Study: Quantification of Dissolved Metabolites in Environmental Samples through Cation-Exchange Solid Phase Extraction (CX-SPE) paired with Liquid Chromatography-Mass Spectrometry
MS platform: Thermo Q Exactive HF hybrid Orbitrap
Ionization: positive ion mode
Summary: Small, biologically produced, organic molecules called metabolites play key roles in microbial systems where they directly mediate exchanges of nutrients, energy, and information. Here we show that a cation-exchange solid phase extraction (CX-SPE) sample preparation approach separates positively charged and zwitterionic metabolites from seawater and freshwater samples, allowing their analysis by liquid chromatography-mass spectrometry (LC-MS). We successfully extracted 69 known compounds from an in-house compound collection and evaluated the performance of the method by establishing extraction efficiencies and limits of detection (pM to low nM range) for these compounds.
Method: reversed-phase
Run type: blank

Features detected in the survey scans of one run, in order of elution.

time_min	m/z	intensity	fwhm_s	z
7.74	331.037	6.4e4	7	-
7.74	366.030	5.4e4	3	-
7.74	228.062	1.9e5	4	-
7.74	353.230	6.0e4	3	-
7.75	132.004	5.8e4	104	-
7.75	241.050	3.7e5	3	1
7.75	253.041	1.3e5	2	-
7.75	227.070	1.1e5	3	-
7.75	102.028	8.7e4	2	-
7.75	232.528	6.8e4	3	-
7.76	177.091	2.8e5	4	-
7.76	350.175	1.2e5	9	-
7.76	315.149	1.2e5	12	-
7.76	99.532	8.6e4	31	-
7.77	102.041	7.8e4	2	-
7.77	178.123	5.6e4	107	-
7.77	183.989	5.4e4	12	-
7.77	208.079	7.7e4	4	-
7.78	116.002	2.1e5	127	-
7.78	120.024	5.2e4	35	-
7.78	129.052	7.6e4	47	-
7.79	181.072	6.4e4	4	-
7.79	222.980	5.5e4	8	-
7.79	258.207	1.2e5	3	-
7.80	135.044	5.4e4	6	-
7.80	102.092	1.6e5	2	-
7.80	268.064	1.3e5	17	-
7.81	242.121	9.8e4	4	-
7.82	111.021	3.9e5	14	-
7.82	98.513	2.7e5	209	-
7.82	176.014	8.4e4	38	-
7.82	181.159	6.2e4	3	-
7.82	219.138	2.0e5	3	1
7.82	270.152	1.4e5	3	-
7.82	199.169	1.0e5	3	-
7.82	128.036	5.6e4	36	-
7.83	142.034	1.8e5	244	-
7.83	320.165	6.8e4	9	-
7.83	220.079	6.3e4	38	-
7.84	181.065	8.3e4	3	-
7.84	478.151	6.9e4	7	-
7.85	210.058	6.1e4	120	-
7.85	129.979	5.9e4	119	-
7.85	214.904	6.0e4	4	-
7.85	406.148	5.7e4	6	-
7.87	265.104	1.5e5	3	-
7.87	148.019	7.5e4	52	-
7.87	241.050	1.2e5	3	-
7.88	199.988	2.5e5	86	-
7.88	208.597	9.0e4	3	-
7.88	262.238	8.3e4	14	-
7.88	195.138	6.7e4	8	-
7.88	272.186	2.3e5	3	1
7.88	300.217	1.1e5	4	-
7.88	277.141	5.1e4	3	-
7.89	102.092	1.4e5	2	-
7.89	364.191	1.2e5	7	1
7.90	283.097	1.0e5	3	-
7.91	172.170	2.8e5	3	1
7.91	182.009	1.1e5	4	-
7.91	194.066	6.1e4	5	-
7.91	102.092	1.4e5	3	-
7.91	115.958	5.9e4	25	-
7.92	193.564	3.0e5	5	-
7.92	186.185	2.6e5	4	1
7.92	131.974	7.7e4	43	-
7.92	287.106	7.4e4	3	-
7.93	189.091	7.1e4	5	-
7.93	315.138	6.2e4	3	-
7.93	174.995	6.0e4	53	-
7.94	266.173	1.7e5	5	-
7.94	94.546	1.2e5	22	-
7.94	289.249	1.7e5	4	-
7.94	306.026	1.1e5	8	-
7.94	198.185	1.1e5	5	-
7.94	151.112	5.8e4	9	-
7.95	180.175	5.5e4	6	-
7.95	292.223	8.1e4	3	-
7.96	269.147	1.8e5	4	-
7.96	247.166	1.7e5	3	-
7.96	331.133	1.6e5	5	1
7.96	109.102	8.0e4	5	-
7.96	197.154	5.2e4	12	-
7.97	231.159	2.5e5	3	1
7.97	213.149	9.3e4	3	-
7.97	384.181	9.2e4	5	-
7.97	176.083	9.0e4	3	-
7.97	351.159	8.9e4	2	-
7.97	167.143	5.8e4	3	-
7.97	196.597	1.2e5	3	-
7.98	158.981	1.3e5	286	-
7.98	102.041	1.2e5	14	-
7.98	94.547	8.2e4	9	-
7.98	121.029	6.4e4	4	-
7.99	192.565	1.8e5	4	-
7.99	232.191	7.6e4	10	-
7.99	176.042	5.6e4	6	-
7.99	190.050	2.7e5	4	1
7.99	172.052	6.9e4	4	-
7.99	119.090	6.2e4	196	-
8.00	268.155	2.0e5	4	1
8.00	102.092	1.5e5	6	-
8.00	155.994	1.3e5	309	-
8.00	155.529	5.3e4	6	-
8.00	421.049	1.6e5	9	-
8.00	124.041	1.5e5	122	-
8.00	220.070	7.0e4	4	-
8.00	229.076	6.6e4	4	-
8.01	179.107	1.9e5	4	-
8.01	319.133	9.6e4	6	-
8.01	429.221	6.5e4	3	-
8.02	423.045	6.7e4	9	-
8.03	102.028	1.1e5	4	-
8.04	211.054	1.7e5	3	2
8.04	215.164	1.1e5	4	-
8.04	198.527	6.9e4	3	-
8.04	182.552	6.0e4	3	-
8.04	135.117	6.0e4	5	-
8.05	219.048	1.9e5	4	1
8.05	264.106	5.4e4	3	-
8.05	183.989	5.3e4	4	-
8.05	187.546	7.9e4	4	-
8.05	464.153	5.2e4	6	-
8.06	252.244	2.0e5	10	-
8.08	225.091	1.3e5	12	-
8.08	478.151	1.1e5	3	1
8.08	331.191	8.9e4	4	-
8.08	122.539	6.1e4	23	-
8.09	181.090	2.0e5	37	-
8.10	321.112	5.3e4	3	-
8.10	181.014	5.5e4	4	-
8.11	281.999	8.4e4	3	-
8.11	336.160	7.8e4	7	-
8.11	255.102	5.1e4	3	-
8.13	233.117	2.2e5	3	1
8.13	245.118	6.0e4	4	-
8.13	284.128	9.5e4	14	-
8.13	183.140	8.3e4	38	-
8.13	403.083	5.2e4	8	-
8.13	161.133	5.1e4	4	-
8.14	229.144	6.1e4	3	-
8.15	222.978	6.2e4	14	-
8.15	378.170	5.3e4	6	-
8.16	239.164	2.5e5	3	1
8.16	284.222	1.0e5	3	-
8.16	267.138	6.3e4	3	-
8.16	242.118	5.1e4	15	-
8.16	256.191	1.3e5	3	1
8.16	128.951	9.6e4	119	-
8.16	144.138	6.0e4	53	-
8.16	325.126	5.8e4	32	-
8.16	103.034	5.6e4	38	-
8.17	315.150	1.0e5	12	-
8.17	180.575	5.3e4	16	-
8.18	102.092	1.7e5	8	-
8.18	209.077	1.6e5	60	-
8.18	191.107	5.7e4	6	-
8.19	187.546	8.1e4	3	-
8.19	98.995	1.3e5	213	-
8.19	223.163	1.3e5	52	-
8.19	150.014	5.9e4	56	-
8.20	94.546	1.3e5	11	-
8.20	267.207	7.6e4	15	-
8.20	200.570	1.9e5	3	2
8.20	186.019	7.3e4	156	-
8.20	103.532	6.9e4	14	-
8.21	221.084	2.0e5	3	2
8.22	201.091	7.2e4	4	-
8.22	102.088	5.5e4	4	-
8.23	226.193	6.5e4	21	-
8.23	199.170	6.1e4	3	-
8.23	300.217	5.3e4	3	-
8.23	111.021	3.4e5	2	-
8.23	102.092	1.6e5	8	-
8.23	272.186	6.6e4	3	-
8.25	116.053	6.4e4	42	-
8.25	131.553	5.4e4	7	-
8.26	448.249	1.0e5	4	1
8.26	102.041	1.1e5	22	-
8.26	102.028	1.1e5	14	-
8.26	247.178	5.9e4	12	-
8.28	229.076	5.9e4	3	-
8.28	240.584	5.8e4	3	-
8.28	319.133	3.7e5	4	1
8.28	157.029	1.5e5	282	-
8.28	213.280	5.2e4	9	-
8.28	181.014	5.2e4	10	-
8.28	220.070	5.2e4	4	-
8.28	197.154	5.1e4	4	-
8.29	255.102	1.1e5	3	-
8.29	371.233	9.1e4	4	1
8.29	470.233	6.9e4	6	-
8.30	277.180	6.5e4	6	-
8.30	421.049	9.1e4	4	-
8.31	111.021	3.9e5	18	-
8.31	189.091	1.2e5	3	-
8.31	341.244	8.5e4	9	-
8.32	257.168	1.2e5	18	-
8.32	195.994	9.0e4	231	-
8.34	350.175	7.9e4	6	1
